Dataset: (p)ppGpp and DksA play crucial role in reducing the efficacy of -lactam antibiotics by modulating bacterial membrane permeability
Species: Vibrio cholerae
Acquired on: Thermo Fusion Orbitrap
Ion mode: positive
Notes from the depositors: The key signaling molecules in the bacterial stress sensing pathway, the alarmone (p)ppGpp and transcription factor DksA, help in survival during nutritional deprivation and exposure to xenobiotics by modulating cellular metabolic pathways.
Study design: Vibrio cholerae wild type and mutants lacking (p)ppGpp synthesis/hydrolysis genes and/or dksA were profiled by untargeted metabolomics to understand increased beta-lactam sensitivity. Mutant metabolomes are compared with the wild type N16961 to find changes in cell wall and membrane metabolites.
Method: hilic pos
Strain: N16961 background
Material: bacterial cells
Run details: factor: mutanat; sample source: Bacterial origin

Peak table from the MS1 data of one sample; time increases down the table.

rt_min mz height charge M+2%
3.34 171.1492 1.6e5 1 -
3.37 649.0571 8.9e4 - -
3.40 344.9997 8.4e4 1 21
3.43 221.1699 1.6e6 2 -
3.43 441.3324 9.8e5 1 3
3.43 613.0803 9.9e4 - -
3.43 314.1458 8.1e4 - -
3.46 477.3088 1.2e5 1 37
3.49 357.1880 3.0e5 1 -
3.52 267.0723 2.2e5 1 -
3.60 137.0458 6.1e6 1 -
3.60 307.0440 5.0e6 1 7
3.60 269.0881 4.2e6 1 1
3.60 537.1688 1.6e6 1 3
3.60 575.1245 1.1e6 1 6
3.60 559.1506 2.0e5 1 4
3.60 305.0282 1.4e5 - -
3.60 285.0829 1.1e5 - -
3.63 202.1801 1.8e7 1 1
3.63 439.3296 2.5e5 1 26
3.63 420.1373 1.8e5 1 -
3.63 138.0428 9.3e4 - -
3.66 291.0699 5.2e5 1 -
3.66 458.0932 1.0e5 1 8
3.69 327.1411 4.7e5 1 -
3.69 393.2859 3.2e5 1 -
3.69 432.2380 1.2e5 1 -
3.69 365.0025 8.1e4 1 -
3.84 302.1964 2.7e6 1 1
3.84 152.0568 1.0e6 1 -
3.90 190.0127 6.4e5 1 8
3.90 385.3426 1.3e5 1 -
3.96 395.1423 8.7e4 1 -
4.08 139.0504 8.5e5 1 -
4.10 137.0459 9.6e5 1 -
4.10 244.0929 5.9e5 1 -
4.10 269.0881 3.9e5 1 -
4.10 112.0507 3.5e5 1 -
4.10 268.1041 3.1e5 - -
4.22 112.8958 1.8e5 - -
4.22 243.1829 1.0e5 2 -
4.28 282.0487 2.8e5 1 8
4.28 487.1784 1.2e5 1 -
4.46 150.1126 4.4e5 1 -
4.46 393.2861 2.2e5 - -
4.52 360.2130 1.8e5 1 -
4.58 120.0809 3.5e5 1 -
4.58 356.1201 1.2e5 - -
4.61 166.0864 1.3e6 1 1
4.70 395.9875 8.4e4 - -
4.75 324.0530 1.4e5 - -
4.78 132.1020 1.7e6 1 1
4.78 86.0966 3.2e5 1 -
4.78 306.0809 2.8e5 - -
4.78 205.0972 1.3e5 1 -
4.84 360.0108 7.9e4 1 -
4.87 322.0551 1.8e6 1 -
4.87 605.1466 3.9e5 1 7
4.87 589.1727 1.1e5 1 5
4.90 285.0962 8.0e4 1 -
4.93 284.0991 5.4e6 1 1
4.93 152.0568 1.4e6 1 -
4.93 342.1521 1.1e5 1 -
4.96 567.1907 5.0e5 1 3
4.96 244.1115 9.1e4 1 -
4.99 227.0429 1.5e5 - -
5.02 247.0579 7.5e5 1 2
5.02 372.1991 3.0e5 - -
5.05 285.0136 1.6e5 1 8
5.05 584.9330 1.4e5 1 -
5.05 322.9695 9.9e4 1 16
5.05 566.9224 8.0e4 1 -
5.11 243.1830 3.0e5 2 -
5.11 485.3586 1.0e5 1 -
5.14 340.7460 3.8e5 2 -
5.20 74.0966 8.9e4 - -
5.23 202.1802 2.9e5 1 -
5.23 346.1973 1.6e5 1 -
5.26 118.0865 7.7e5 1 -
5.26 143.1180 4.2e5 1 -
5.26 229.1547 2.1e5 1 -
5.29 150.0585 4.7e5 1 -
5.29 241.2036 2.0e5 2 -
5.29 112.8958 1.7e5 - -
5.29 176.1394 8.8e4 - -
5.29 133.0319 8.2e4 1 6
5.32 186.1601 2.0e5 - -
5.35 158.1540 4.7e6 1 -
5.41 137.0459 1.6e5 - -
5.41 360.2130 1.3e5 1 -
5.47 155.9743 7.9e4 - -
5.50 185.1649 2.6e5 1 -
5.55 182.0813 4.8e5 1 -
5.55 129.1023 2.8e5 - -
5.58 244.1656 1.3e5 1 -
5.64 116.0708 5.5e5 1 -
5.64 247.0578 3.6e5 1 -
5.64 258.1700 2.8e5 1 -
5.64 285.0136 1.0e5 - -
5.64 346.1973 1.0e5 1 -
5.64 175.1441 9.3e4 - -
5.64 587.9435 8.5e4 1 -
5.64 563.9434 8.2e4 - -
5.67 174.1601 2.2e5 1 -
5.67 159.1128 1.5e5 - -
5.73 228.1707 4.1e5 1 -
5.73 140.0020 2.1e5 - -
5.73 181.0285 1.7e5 1 -
5.76 136.9403 2.4e5 - -
5.79 344.2657 1.4e5 - -
5.79 203.2230 1.0e5 1 -
5.82 197.0008 8.2e4 - -
5.82 155.9743 8.1e4 - -
5.82 229.1547 7.9e4 1 -
5.85 141.1135 8.8e4 - -
5.91 786.1644 1.0e5 1 -
5.94 261.1445 1.2e5 1 -
5.97 202.1801 1.7e5 - -
5.97 137.0458 9.3e4 - -
5.97 218.9432 8.1e4 - -
6.00 680.1100 1.3e5 1 -
6.03 560.0790 4.6e5 1 -
6.03 719.3094 2.2e5 1 -
6.03 207.9983 1.2e5 - -
6.03 646.0448 1.2e5 - -
6.03 598.0351 1.1e5 - -
6.03 199.1567 1.1e5 2 -
6.06 72.0810 9.6e5 1 -
6.06 89.1075 6.6e5 1 -
6.06 90.0551 4.7e5 - -
6.06 608.0890 2.5e5 1 -
6.06 104.1071 1.6e5 - -
6.06 755.1420 1.6e5 1 -
6.06 247.1289 1.3e5 - -
6.06 186.0163 1.1e5 - -
6.06 257.1244 9.3e4 - -
6.06 757.2653 9.3e4 - -
6.06 686.2282 7.9e4 - -
6.09 148.0605 2.3e7 1 1
6.09 130.0500 3.6e6 1 1
6.09 149.0639 1.1e6 1 -
6.09 84.0446 5.9e5 1 -
6.09 102.0551 5.8e5 1 -
6.09 662.9135 2.5e5 2 -
6.09 648.2723 1.9e5 1 -
6.09 295.1136 1.4e5 - -
6.09 308.0911 9.0e4 1 -
6.09 194.1176 8.5e4 1 -
6.12 175.0714 1.0e6 1 -
6.12 217.1183 2.3e5 - -
6.12 490.1767 1.3e5 - -
6.12 243.1088 8.9e4 - -
6.14 381.0794 4.0e5 1 7
6.14 360.1500 2.6e5 1 -
6.14 120.0656 2.2e5 - -
6.14 249.1081 1.3e5 1 -
6.14 332.0755 1.3e5 - -
6.14 180.0866 1.2e5 - -
6.14 365.1055 1.1e5 1 -
6.17 348.0705 1.0e6 1 1
6.17 235.0925 2.6e5 1 -
6.17 217.0819 1.6e5 - -
6.17 247.0938 1.2e5 1 -
6.17 136.0618 9.9e4 - -
6.20 146.0925 4.0e5 1 -
6.20 325.0432 2.5e5 1 -
6.20 173.0210 1.6e5 - -
6.20 173.0921 1.1e5 - -
6.20 277.1030 9.3e4 - -
6.20 484.1167 9.1e4 - -
6.23 245.1133 6.3e5 1 -
6.23 203.1027 3.3e5 1 -
6.23 217.1295 2.7e5 1 -
6.23 166.0533 1.5e5 - -
6.23 204.0867 1.1e5 1 -
6.23 184.1444 8.9e4 - -
6.26 247.1289 2.0e5 1 -
6.26 302.0636 1.1e5 1 -
6.26 284.0530 1.1e5 1 -
6.26 189.1346 8.1e4 - -
6.29 147.0765 1.7e6 1 1
6.29 324.0592 4.8e5 1 -
6.29 104.0708 3.0e5 1 -
6.29 362.0150 8.3e4 - -
6.32 364.0653 3.1e5 1 -
6.35 122.0813 9.0e5 1 -
6.35 189.1235 6.3e5 1 -
6.35 261.0371 4.9e5 1 2
6.35 243.0265 4.1e5 1 -
6.35 298.9929 2.9e5 1 7
6.35 133.0609 2.6e5 1 -
6.35 556.3216 1.6e5 2 -
6.35 613.1593 1.3e5 1 -
6.35 175.1077 1.1e5 - -
6.35 283.0189 1.0e5 - -
6.35 98.9843 9.7e4 - -
6.35 268.0849 9.2e4 - -
6.38 216.0633 2.4e6 1 1
6.38 254.0191 3.4e5 1 7
6.38 198.0526 3.3e5 - -
6.38 145.1336 3.2e5 1 -
6.38 278.0636 3.1e5 1 -
6.38 225.0159 2.3e5 1 -
6.38 476.0929 2.0e5 1 -
6.38 431.1191 1.6e5 - -
6.38 176.1030 1.4e5 - -
6.38 514.0488 1.2e5 1 -
6.38 127.0391 1.1e5 - -
6.38 521.0668 1.0e5 - -
6.38 238.0451 9.9e4 - -
6.38 274.1762 9.5e4 1 -
6.41 156.0769 7.5e5 1 1
6.41 357.2861 1.1e5 1 -
6.44 462.2196 5.8e5 1 3
6.44 500.1754 1.0e5 1 -
6.47 391.1825 4.9e5 1 -
6.47 230.1864 1.7e5 1 -
6.47 246.1271 1.4e5 - -
6.47 429.1384 1.0e5 1 -
6.50 427.0954 8.4e4 - -
6.53 174.8960 1.4e5 - -
6.53 244.2020 9.8e4 - -
6.53 294.8549 7.9e4 - -
6.56 216.1708 2.0e7 1 1
6.56 217.1679 2.3e5 1 -
6.56 254.1266 1.3e5 1 7
6.65 186.1602 8.6e5 1 -
6.67 203.2231 2.9e5 1 -
6.67 106.0864 1.8e5 - -
6.70 131.1180 1.9e7 1 -
6.70 114.0915 3.2e6 1 -
6.70 132.1214 1.0e6 1 -
6.70 115.0948 2.6e5 1 -
6.70 522.2030 2.0e5 1 -
6.70 292.2846 1.5e5 - -
6.70 132.1150 1.3e5 1 -
6.70 543.1323 8.3e4 1 -
6.70 169.0738 7.9e4 - -
6.73 168.1496 1.2e5 1 -
6.79 117.1024 1.8e6 1 -
6.79 100.0759 1.2e6 1 -
6.85 215.1754 1.3e5 - -
6.85 237.0904 9.1e4 1 -
6.88 103.1231 8.5e4 - -
6.91 684.2558 1.8e5 1 -
6.91 191.1026 1.6e5 1 -
6.91 217.1547 7.9e4 1 -
6.94 261.2425 4.3e5 1 1
6.94 278.2690 1.7e5 1 -
6.94 462.1467 9.9e4 1 20
6.97 275.2582 1.0e6 1 2
6.97 135.1016 8.9e4 - -
7.06 314.7875 1.4e5 - -
7.06 232.8418 9.5e4 - -
7.06 212.8518 9.2e4 - -
7.09 176.8754 3.0e6 1 22
7.09 290.8837 1.2e6 1 27
7.09 122.9246 2.7e5 - -
7.09 330.8188 2.4e5 - -
7.09 313.2140 1.9e5 1 8
7.09 112.8958 1.8e5 - -
7.09 568.7833 1.7e5 - -
7.09 274.8523 1.6e5 - -
7.09 630.7838 1.5e5 - -
7.09 238.9134 1.5e5 - -
7.09 472.7856 1.4e5 - -
7.09 668.7396 1.3e5 - -
7.09 299.1983 1.2e5 1 -
7.09 374.8087 1.1e5 - -
7.09 96.9278 1.1e5 - -
7.09 332.8170 8.0e4 - -
7.09 632.7631 7.9e4 - -
7.12 234.9173 8.6e6 1 22
7.12 136.9403 8.2e6 1 14
7.12 332.8944 7.1e6 1 29
7.12 430.8713 1.7e6 1 34
7.12 528.8482 9.8e5 - -
7.12 318.8786 9.1e5 1 26
7.12 372.8294 8.2e5 1 38
7.12 94.9298 7.1e5 - -
7.12 626.8251 4.7e5 - -
7.12 470.8063 4.5e5 - -
7.12 220.9015 4.0e5 - -
7.12 336.8904 2.1e5 - -
7.12 416.8555 2.1e5 - -
7.12 472.8043 1.8e5 - -
7.12 530.8279 1.8e5 - -
7.12 486.8376 1.5e5 - -
7.12 192.9066 1.5e5 - -
7.12 724.8021 1.5e5 - -
7.12 308.8497 1.2e5 - -
7.12 334.8736 1.0e5 - -
7.12 222.8996 9.8e4 - -
7.12 632.7819 8.0e4 - -
7.14 218.9433 2.5e6 - -
7.14 316.9204 2.4e6 - -
7.14 160.9015 8.0e5 - -
7.14 414.8974 7.9e5 - -
7.14 274.9098 5.3e5 - -
7.14 220.9414 3.7e5 - -
7.14 356.8554 3.0e5 - -
7.14 512.8743 2.7e5 - -
7.14 416.8953 2.2e5 - -
7.14 454.8324 2.1e5 - -
7.14 314.8448 1.4e5 - -
7.14 610.8512 1.1e5 - -
7.17 202.9693 2.2e6 - -
7.17 300.9464 2.1e6 - -
7.17 144.9275 1.1e6 - -
7.17 242.9619 7.1e5 - -
7.17 120.9663 5.2e5 - -
7.17 270.9567 3.9e5 - -
7.17 78.9558 1.8e5 - -
7.17 204.9674 1.6e5 - -
7.17 422.8847 1.2e5 - -
7.20 284.9725 4.3e6 - -
7.20 366.9756 1.7e6 - -
7.20 286.9705 3.1e5 - -
7.20 636.9457 2.0e5 - -
7.20 718.9487 1.4e5 - -
7.23 250.9491 5.5e5 - -
7.23 376.9421 1.5e5 - -
7.23 350.9185 9.9e4 - -
7.23 210.9566 8.7e4 - -
7.26 128.9536 3.0e6 1 -
7.26 226.9880 2.9e6 1 1
7.26 644.9330 4.3e5 1 -
7.26 726.9362 4.1e5 1 -
7.26 332.9522 3.8e5 1 -
7.26 509.9480 3.4e5 1 -
7.26 496.9583 3.2e5 - -
7.26 562.9300 3.2e5 1 -
7.26 591.9511 3.2e5 - -
7.26 673.9540 2.9e5 1 -
7.26 632.9524 2.7e5 1 -
7.26 480.9269 2.7e5 1 -
7.26 622.9512 2.1e5 - -
7.26 540.9481 2.1e5 1 -
7.26 578.9614 2.1e5 - -
7.26 890.9422 1.9e5 1 -
7.26 414.9554 1.8e5 - -
7.26 685.9344 1.7e5 - -
7.26 704.9544 1.6e5 1 -
7.26 786.9574 1.4e5 1 -
7.26 458.9450 1.2e5 - -
7.26 603.9315 1.2e5 - -
7.26 767.9375 1.2e5 - -
7.26 518.9661 1.1e5 - -
7.26 715.4573 1.0e5 - -
7.26 972.9460 9.7e4 - -
7.26 738.9169 8.6e4 - -
7.26 521.9286 8.4e4 - -
7.26 246.9511 7.9e4 - -
7.29 104.9924 1.2e7 1 -
7.29 292.9597 3.5e6 1 2
7.29 808.9392 3.6e5 1 -
7.29 550.9495 2.9e5 1 -
7.29 244.9540 2.6e5 - -
7.29 90.9768 1.9e5 - -
7.29 442.9503 1.5e5 - -
7.29 360.9470 1.5e5 - -
7.29 278.9441 1.5e5 - -
7.29 390.9940 1.5e5 - -
7.29 468.9464 1.4e5 2 -
7.29 408.9602 1.3e5 - -
7.29 144.9849 1.1e5 - -
7.29 674.4558 1.1e5 - -
7.29 326.9571 1.1e5 - -
7.29 660.9647 9.9e4 - -
7.29 849.9406 9.8e4 - -
7.29 592.4528 9.2e4 - -
7.29 756.4591 8.9e4 - -
7.29 678.9303 8.2e4 - -
7.29 707.9487 8.0e4 - -
7.32 186.9955 1.9e7 1 1
7.32 538.9689 3.3e6 1 -
7.32 374.9628 2.8e6 - -
7.32 254.9829 2.7e6 - -
7.32 456.9658 2.3e6 1 2
7.32 579.9704 7.4e5 1 -
7.32 497.9674 6.7e5 - -
7.32 516.9869 4.8e5 1 -
7.32 172.9798 4.2e5 - -
7.32 714.9556 3.0e5 1 -
7.32 755.9572 2.6e5 1 -
7.32 606.9563 2.4e5 1 15
7.32 524.9532 2.4e5 1 23
7.32 688.9594 2.3e5 1 15
7.32 796.9586 2.0e5 1 -
7.32 580.4721 2.0e5 - -
7.32 572.9645 1.8e5 - -
7.32 662.4751 1.8e5 2 -
7.32 837.9602 1.7e5 - -
7.32 654.9674 1.7e5 - -
7.32 613.9639 1.4e5 - -
7.32 878.9617 1.1e5 2 -
7.32 777.9705 1.1e5 - -
7.32 212.9723 1.0e5 - -
7.32 859.9734 9.2e4 - -
7.32 633.4545 8.6e4 - -
